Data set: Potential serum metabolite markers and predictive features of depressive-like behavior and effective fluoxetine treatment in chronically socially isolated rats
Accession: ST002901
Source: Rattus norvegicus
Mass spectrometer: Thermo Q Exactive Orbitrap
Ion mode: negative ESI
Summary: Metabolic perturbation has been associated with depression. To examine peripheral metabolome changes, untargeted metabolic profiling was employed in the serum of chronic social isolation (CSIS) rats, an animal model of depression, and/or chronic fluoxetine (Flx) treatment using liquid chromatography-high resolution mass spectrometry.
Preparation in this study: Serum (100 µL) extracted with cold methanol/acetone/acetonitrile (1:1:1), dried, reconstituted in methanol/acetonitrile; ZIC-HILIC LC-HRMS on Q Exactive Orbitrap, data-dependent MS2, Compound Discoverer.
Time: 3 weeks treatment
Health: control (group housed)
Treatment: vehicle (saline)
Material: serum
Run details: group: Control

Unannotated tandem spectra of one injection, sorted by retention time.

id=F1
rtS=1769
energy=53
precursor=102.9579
89.8417[1.00]; 62.2048[0.96];
54.9520[0.92]; 54.1379[0.89];
51.0369[0.84]; 50.1967[0.84]

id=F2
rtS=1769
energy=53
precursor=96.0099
68.0142[1.00]; 50.0032[0.36];
96.0100[0.33]

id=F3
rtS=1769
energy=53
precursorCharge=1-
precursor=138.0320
91.9728[1.00]; 83.0517[0.94];
126.1403[0.88]; 96.9668[0.82]

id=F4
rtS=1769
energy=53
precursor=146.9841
61.9883[1.00]

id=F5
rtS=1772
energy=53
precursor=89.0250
89.0252[1.00]; 71.0139[0.02];
87.0092[0.02]; 61.9744[0.01];
82.0959[0.01]; 57.9114[0.01]

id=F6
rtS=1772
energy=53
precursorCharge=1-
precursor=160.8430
160.8431[1.00]; 150.1459[0.13];
124.0424[0.13]; 107.1042[0.13];
96.9587[0.12]; 130.0840[0.12];
117.0566[0.12]; 55.9882[0.12];
73.0929[0.12]; 119.1546[0.12];
79.0059[0.12]; 101.9426[0.12];
133.9166[0.11]; 157.8786[0.11];
142.8924[0.11]; 88.1084[0.11];
110.0765[0.11]; 112.0072[0.11];
87.0678[0.10]; 78.9479[0.10];
138.8199[0.10]; 137.1163[0.10];
103.1087[0.10]; 60.9887[0.10];
98.0893[0.10]; 86.0372[0.10];
55.0488[0.10]; 66.0431[0.09];
107.1260[0.09]; 50.0043[0.08];
67.0111[0.08]

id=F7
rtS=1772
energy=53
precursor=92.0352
92.0355[1.00]; 81.2546[0.22];
72.8974[0.20]; 77.2313[0.20];
55.4710[0.19]; 69.8611[0.18]

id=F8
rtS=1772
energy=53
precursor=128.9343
84.9436[1.00]; 58.9292[0.42];
62.0854[0.41]; 67.0612[0.37]

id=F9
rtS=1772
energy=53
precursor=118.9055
62.5725[1.00]; 104.9830[0.92];
52.5068[0.79]

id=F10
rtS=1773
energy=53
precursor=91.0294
91.0296[1.00]; 87.2895[0.72];
59.4718[0.71]; 67.6504[0.69];
55.4026[0.63]

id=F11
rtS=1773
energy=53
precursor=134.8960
134.8962[1.00]; 99.9264[0.83];
74.9339[0.63]

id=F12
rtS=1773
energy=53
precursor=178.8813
57.9756[1.00]; 156.1667[0.48];
83.4289[0.39]; 91.8411[0.39];
60.0577[0.37]; 68.5346[0.37];
80.7972[0.36]; 77.5046[0.35]
